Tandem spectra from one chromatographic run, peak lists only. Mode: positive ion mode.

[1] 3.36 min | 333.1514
[333.1505,999]

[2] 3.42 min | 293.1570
[105.0330,38] [153.1098,21] [171.1202,909] [172.1236,66] [275.1463,52] [293.1564,999]

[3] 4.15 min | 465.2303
[153.0545,18] [167.0693,19] [205.0850,18] [232.0969,17] [304.1168,23] [313.1451,17] [319.1255,18] [323.1248,23] [327.1211,17] [341.1420,17] [347.1579,18] [351.1187,20] [355.1527,24] [359.1176,21] [359.1498,21] [361.1316,18] [369.1364,21] [373.1361,33] [375.1509,21] [387.1501,34] [391.1473,24] [401.1251,19] [401.1632,30] [403.1771,20] [405.1230,23] [405.1674,42] [415.1466,39] [419.1374,25] [419.1769,34] [421.1492,20] [429.1593,31] [433.1144,19] [433.1603,55] [447.1271,36] [447.1733,77] [465.2245,999]

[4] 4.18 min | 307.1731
[185.1361,999] [186.1393,79] [307.1726,706]

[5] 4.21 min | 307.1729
[185.1359,999] [186.1393,76] [307.1724,774]

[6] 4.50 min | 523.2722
[109.0646,7] [167.0702,10] [175.0737,7] [203.1063,8] [219.1011,10] [227.1047,10] [229.1214,7] [313.1407,9] [403.1480,11] [445.1512,13] [461.1754,7] [479.1880,13] [491.1587,18] [500.3608,10] [505.1609,25] [523.2755,999]

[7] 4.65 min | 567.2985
[83.0493,25] [95.0485,16] [99.0435,16] [121.0635,13] [125.9943,16] [139.0763,18] [141.0543,29] [141.9094,16] [144.0657,16] [147.0806,14] [163.1122,23] [168.0658,17] [170.9380,16] [172.0988,15] [179.0699,17] [189.0907,16] [195.0641,15] [208.0989,18] [215.1069,17] [240.2003,16] [245.1170,16] [248.2627,14] [278.2686,15] [278.7455,18] [312.0101,14] [325.1101,15] [379.9873,16] [479.1603,28] [483.4281,16] [517.1769,17] [549.2062,46] [567.3036,999]

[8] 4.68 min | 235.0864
[111.0529,6] [133.0641,6] [147.0800,10] [147.1158,6] [151.0384,21] [151.0742,7] [161.0585,8] [161.0956,11] [175.0745,24] [175.1109,20] [179.0694,6] [189.0903,13] [189.1268,18] [193.0849,7] [203.0686,11] [207.0788,6] [207.1004,6] [207.1162,14] [207.1371,6] [217.0843,8] [217.0974,12] [217.1213,20] [223.0498,6] [235.0859,999]

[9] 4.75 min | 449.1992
[405.1523,7] [417.1597,5] [431.1287,6] [431.1717,8] [449.1941,999]

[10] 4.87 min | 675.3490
[176.1065,229] [177.1107,24] [206.1172,27] [216.1015,8] [234.1120,28] [601.3464,240] [602.3494,95] [675.3466,999]

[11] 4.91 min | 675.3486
[58.9455,69] [61.0126,59] [80.9958,55] [100.9542,63] [123.1263,79] [143.1118,77] [161.0849,58] [176.1068,154] [200.1173,70] [205.9612,63] [212.0945,65] [248.9493,61] [257.9758,69] [269.8198,64] [279.1378,60] [375.1449,67] [468.3170,78] [491.1753,65] [601.3456,234] [614.2480,67] [675.3533,999]

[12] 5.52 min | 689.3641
[84.9876,11] [104.9395,11] [125.0712,12] [135.0792,13] [138.8880,11] [156.1006,21] [176.1063,373] [177.1138,29] [180.1736,11] [188.0697,12] [206.1174,32] [234.1117,43] [238.0572,14] [293.1507,14] [301.7012,11] [365.0016,12] [379.8518,12] [393.0357,11] [412.9464,13] [417.0242,12] [513.2263,14] [534.0629,12] [601.3470,327] [602.3462,31] [666.7031,11] [673.1948,11] [689.3635,999]

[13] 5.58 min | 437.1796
[113.0592,43] [132.9685,93] [133.9764,72] [135.0796,40] [176.9183,124] [213.0897,43] [214.8907,36] [215.1060,35] [233.1159,45] [241.1212,33] [257.1167,35] [285.1108,36] [295.1317,35] [299.1263,67] [313.1069,37] [313.1415,58] [317.1013,40] [317.1386,60] [327.1571,37] [331.1173,50] [331.1545,37] [341.1366,55] [345.1321,64] [359.1480,61] [363.1445,43] [375.1757,45] [377.1194,54] [377.1660,52] [387.1421,37] [391.1848,48] [393.1481,77] [405.1133,46] [405.1544,81] [419.1268,35] [419.1703,68] [437.1759,999]

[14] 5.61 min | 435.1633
[113.0589,22] [130.9709,21] [131.9787,27] [176.9182,35] [216.1743,32] [217.1769,25] [237.1263,21] [241.1210,21] [273.1099,30] [283.0957,23] [283.1322,30] [297.1100,37] [297.1462,30] [311.1267,26] [311.1623,25] [315.1216,39] [325.1413,21] [329.1375,41] [339.1200,24] [343.1195,23] [343.1563,32] [357.1311,43] [357.1685,22] [359.1441,22] [361.1288,22] [371.1453,24] [371.1836,29] [373.1611,32] [375.1415,38] [389.1588,35] [391.1733,34] [399.1769,24] [403.1357,56] [417.1481,69] [417.1958,42] [435.1598,999]

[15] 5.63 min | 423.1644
[165.0902,30] [229.0847,30] [231.1369,30] [243.0994,36] [257.1157,57] [261.1113,31] [271.0947,38] [271.1314,37] [285.1101,60] [287.1262,31] [289.1427,29] [299.1263,58] [303.1194,54] [313.1060,37] [317.1059,45] [317.1364,44] [327.1209,36] [327.1576,39] [331.1175,36] [331.1534,32] [341.1360,30] [345.1320,67] [349.1277,36] [359.1459,42] [361.1604,39] [363.1438,72] [373.1248,37] [377.1585,44] [379.1326,36] [379.1725,41] [387.1404,37] [387.1813,32] [391.1349,88] [405.1450,62] [405.1894,44] [423.1591,999]

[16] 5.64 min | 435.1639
[113.0589,22] [143.1170,24] [191.1062,20] [216.1737,48] [217.1761,31] [229.1208,21] [231.1371,19] [255.1007,22] [273.1109,21] [283.1313,25] [297.1111,22] [297.1463,22] [301.1422,20] [307.1295,20] [311.1250,27] [311.1595,27] [315.1205,29] [325.1410,31] [329.1369,44] [329.1727,27] [339.1550,20] [343.1165,26] [343.1525,21] [357.1309,41] [357.1681,31] [361.1298,21] [361.1640,20] [371.1847,25] [373.1605,33] [375.1438,40] [389.1572,31] [391.1708,39] [403.1362,51] [417.1482,51] [417.1970,40] [435.1591,999]

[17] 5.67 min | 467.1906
[109.0647,364] [135.0805,338] [141.0542,337] [143.0332,647] [149.0961,355] [161.0443,378] [161.0955,343] [163.0753,442] [173.0963,360] [179.1067,345] [218.9565,365] [219.1008,412] [223.0618,899] [245.1177,367] [273.1111,507] [285.1090,340] [311.1272,474] [325.1055,419] [329.1376,504] [333.1351,452] [343.1537,432] [347.1527,346] [353.1343,374] [357.1313,535] [361.1676,350] [371.1474,541] [375.1445,352] [389.1593,450] [393.1564,373] [403.1843,353] [407.1743,367] [421.1528,420] [423.1618,479] [435.1141,999] [435.1667,558] [449.1831,855]

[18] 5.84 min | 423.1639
[161.0957,31] [215.1062,28] [241.1222,30] [243.1013,30] [257.1165,40] [261.1116,30] [271.0958,27] [271.1337,29] [275.1279,35] [285.1093,49] [289.1075,31] [289.1446,29] [299.0929,29] [299.1281,43] [303.1223,58] [313.1418,35] [317.1411,37] [327.1221,38] [327.1578,33] [331.1183,55] [331.1537,29] [341.1177,54] [341.1734,27] [345.1335,70] [345.1700,38] [349.1247,37] [359.1500,31] [361.1595,37] [363.1448,64] [373.1269,32] [377.1609,43] [379.1711,43] [391.1340,101] [405.1442,60] [405.1988,64] [423.1587,999]

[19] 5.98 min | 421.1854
[193.0853,39] [201.0903,40] [231.0995,50] [241.1220,53] [257.1159,40] [269.1167,50] [271.1329,46] [273.1108,48] [283.1343,61] [287.1274,56] [297.1105,52] [297.1476,55] [301.1422,42] [311.1266,53] [315.1216,53] [315.1581,83] [317.1355,44] [325.1419,70] [329.1019,52] [329.1378,60] [333.1335,39] [343.1167,55] [343.1531,94] [347.1491,48] [357.1690,74] [361.1247,64] [361.1681,90] [371.1490,68] [375.1812,60] [377.1555,97] [385.1633,45] [389.1164,94] [389.1621,79] [403.1331,42] [403.1718,84] [421.1904,999]

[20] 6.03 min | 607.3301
[79.0131,19] [154.0867,18] [163.1112,33] [167.0709,21] [167.1064,18] [179.1069,20] [275.0943,17] [283.9497,18] [361.9090,20] [379.1587,19] [416.1796,19] [436.4625,21] [518.3887,20] [529.1983,19] [563.2178,20] [575.1678,20] [589.2143,21] [607.3218,999]

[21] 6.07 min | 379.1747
[157.1009,322] [175.1078,537] [187.1115,351] [189.0912,336] [191.1066,337] [203.1063,399] [215.1068,323] [217.1217,428] [227.1062,449] [231.0993,436] [241.1214,445] [245.1152,479] [245.1519,351] [255.1367,598] [259.0936,385] [259.1314,483] [269.1166,439] [273.1100,512] [273.1469,729] [283.1331,499] [287.0924,372] [287.1281,660] [291.1237,364] [301.1072,446] [301.1428,939] [315.1236,326] [315.1595,686] [319.1184,734] [319.1552,885] [329.1382,600] [333.1704,820] [335.1475,425] [343.1539,455] [347.1093,867] [347.1437,697] [361.1645,999]

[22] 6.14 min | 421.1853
[179.1074,37] [241.1242,43] [243.1383,33] [255.1026,35] [269.1159,43] [283.1343,60] [287.1289,39] [297.1128,36] [297.1496,56] [301.1451,48] [311.1290,53] [311.1640,35] [315.1247,49] [315.1608,57] [325.1439,54] [329.1394,62] [329.1761,36] [339.1600,40] [343.1179,41] [343.1548,88] [347.1125,33] [347.1511,44] [357.1706,39] [359.1849,33] [361.1292,51] [361.1631,65] [371.1518,42] [375.1458,35] [375.1828,34] [377.1549,75] [377.1932,33] [385.1620,32] [389.1189,54] [389.1601,78] [403.1751,79] [421.1891,999]

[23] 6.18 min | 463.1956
[161.0954,31] [167.0690,37] [189.1264,30] [199.1110,30] [215.1057,35] [227.1057,33] [239.1055,29] [259.1312,30] [267.1356,27] [269.1157,32] [281.1517,28] [297.1102,41] [297.1464,32] [311.1249,41] [325.1416,52] [329.1360,37] [329.1736,32] [339.1148,32] [339.1562,30] [343.1520,38] [357.1305,41] [357.1669,43] [367.1494,42] [371.1476,40] [385.1650,51] [387.1386,37] [389.1610,28] [399.1750,40] [401.1917,33] [403.1736,36] [417.1901,29] [419.1600,72] [431.1222,63] [431.1765,69] [445.1835,95] [463.1895,999]

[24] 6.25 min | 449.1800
[135.0795,19] [153.0542,22] [167.0691,19] [213.0903,19] [219.0993,20] [227.1052,20] [257.1151,20] [261.1089,20] [269.1153,22] [281.1513,20] [283.1322,20] [285.1101,26] [301.1411,20] [311.1257,46] [325.1404,22] [329.1361,22] [339.1201,19] [339.1566,19] [343.1529,23] [353.1350,20] [353.1734,25] [357.1311,29] [371.1490,35] [371.1832,26] [375.1447,25] [387.1764,27] [389.1532,34] [389.1922,18] [403.1758,21] [405.1498,18] [405.1919,36] [413.1925,24] [417.1511,63] [431.1606,47] [431.2139,36] [449.1754,999]

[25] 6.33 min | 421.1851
[109.0646,35] [213.0910,40] [247.1329,38] [255.1358,52] [271.1324,38] [273.1111,36] [283.1323,41] [287.1284,43] [297.1136,39] [297.1480,50] [301.1108,44] [301.1424,59] [311.1272,56] [315.1233,54] [315.1588,55] [317.1380,40] [325.1423,53] [329.1022,33] [329.1383,60] [343.1167,41] [343.1536,96] [347.1512,45] [357.1698,40] [359.1825,33] [361.1281,37] [361.1644,96] [371.1485,38] [375.1786,43] [377.1550,58] [377.1944,38] [385.1639,36] [389.1167,53] [389.1590,90] [403.1353,38] [403.1754,88] [421.1877,999]

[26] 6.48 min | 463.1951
[107.0850,29] [131.1178,53] [135.0799,29] [159.1166,25] [161.0953,25] [167.0697,27] [215.1069,25] [255.1373,25] [295.1310,24] [297.1107,27] [297.1468,25] [309.1456,25] [311.1274,29] [325.1414,38] [325.1802,27] [329.1372,31] [329.1749,24] [339.1566,46] [343.1546,43] [353.1369,28] [357.1719,43] [361.1624,25] [367.1516,38] [381.1679,26] [385.1627,28] [390.2524,29] [401.1932,43] [403.1747,51] [417.1906,27] [419.1581,48] [419.2017,30] [431.1286,41] [431.1724,60] [445.1821,58] [445.2242,32] [463.2002,999]

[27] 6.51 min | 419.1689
[229.1227,25] [239.1075,22] [253.0856,20] [253.1223,28] [267.1388,22] [271.1307,28] [281.1169,28] [285.1136,21] [285.1494,27] [295.1696,23] [299.1274,43] [309.1484,28] [313.1433,35] [313.1788,33] [323.1279,25] [323.1641,25] [327.1242,20] [327.1591,28] [341.1375,49] [341.1742,51] [345.1326,21] [345.1691,26] [355.1525,21] [355.1892,38] [357.1682,22] [359.1480,54] [359.1863,35] [369.1689,26] [373.1655,34] [373.2019,20] [375.1769,50] [387.1397,57] [387.1863,29] [401.1523,54] [401.1985,48] [419.1649,999]

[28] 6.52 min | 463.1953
[93.0695,25] [119.0854,22] [149.0957,23] [163.0755,32] [165.0907,25] [177.0919,22] [181.0860,26] [203.1062,26] [229.1221,22] [231.1016,24] [245.1165,23] [283.1324,32] [311.1284,39] [325.1059,24] [325.1436,32] [339.1596,28] [343.1531,39] [353.1387,24] [357.1321,37] [357.1699,22] [367.1541,31] [367.1890,24] [371.1481,32] [385.1647,27] [389.1604,25] [390.2542,50] [401.1909,29] [403.1353,27] [403.1730,30] [413.1590,29] [419.1640,46] [419.2054,35] [431.1198,43] [431.1747,52] [445.1799,63] [463.2000,999]

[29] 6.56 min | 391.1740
[149.0225,60] [163.0737,20] [187.1105,22] [229.1201,25] [253.1200,20] [257.1157,28] [257.1516,26] [267.1001,21] [267.1352,22] [271.1309,36] [285.1097,26] [285.1498,35] [295.1679,19] [299.1264,51] [299.1605,21] [303.1570,20] [313.1410,55] [313.1779,36] [317.1380,31] [327.1562,26] [327.1919,33] [329.1696,22] [331.1176,27] [331.1522,68] [341.1348,24] [345.1673,41] [345.2051,21] [347.1509,35] [347.1821,23] [355.1504,24] [355.1873,39] [359.1100,19] [359.1500,56] [373.1625,69] [373.1986,53] [391.1694,999]

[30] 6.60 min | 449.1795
[119.0851,18] [151.0747,22] [161.0956,20] [163.0738,16] [189.0907,17] [205.0835,19] [216.1749,36] [219.1007,19] [257.1165,21] [269.1174,21] [273.1479,18] [297.1466,19] [301.1050,17] [311.1266,25] [315.1216,21] [325.1430,26] [325.1802,17] [329.1355,18] [339.1208,20] [339.1569,24] [343.1539,27] [353.1362,19] [353.1743,22] [357.1312,19] [357.1689,18] [371.1861,27] [373.1594,16] [375.1405,20] [387.1771,21] [389.1574,34] [405.1872,38] [417.1500,55] [431.1607,38] [431.2061,29] [431.2577,29] [449.1757,999]

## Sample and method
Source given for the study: environmental samples
Acquired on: LTQ Orbitrap Elite
Study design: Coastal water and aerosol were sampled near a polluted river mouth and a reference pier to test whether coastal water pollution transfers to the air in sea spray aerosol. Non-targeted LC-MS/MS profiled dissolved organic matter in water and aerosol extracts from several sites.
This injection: method: LC-MS/MS positive mode, LTQ Orbitrap Elite; setting: surf zone; latitude and longitude as deposited: 32.63 N, 117.14 W; material: seawater or river water; extract: PPL solid-phase extraction
Study: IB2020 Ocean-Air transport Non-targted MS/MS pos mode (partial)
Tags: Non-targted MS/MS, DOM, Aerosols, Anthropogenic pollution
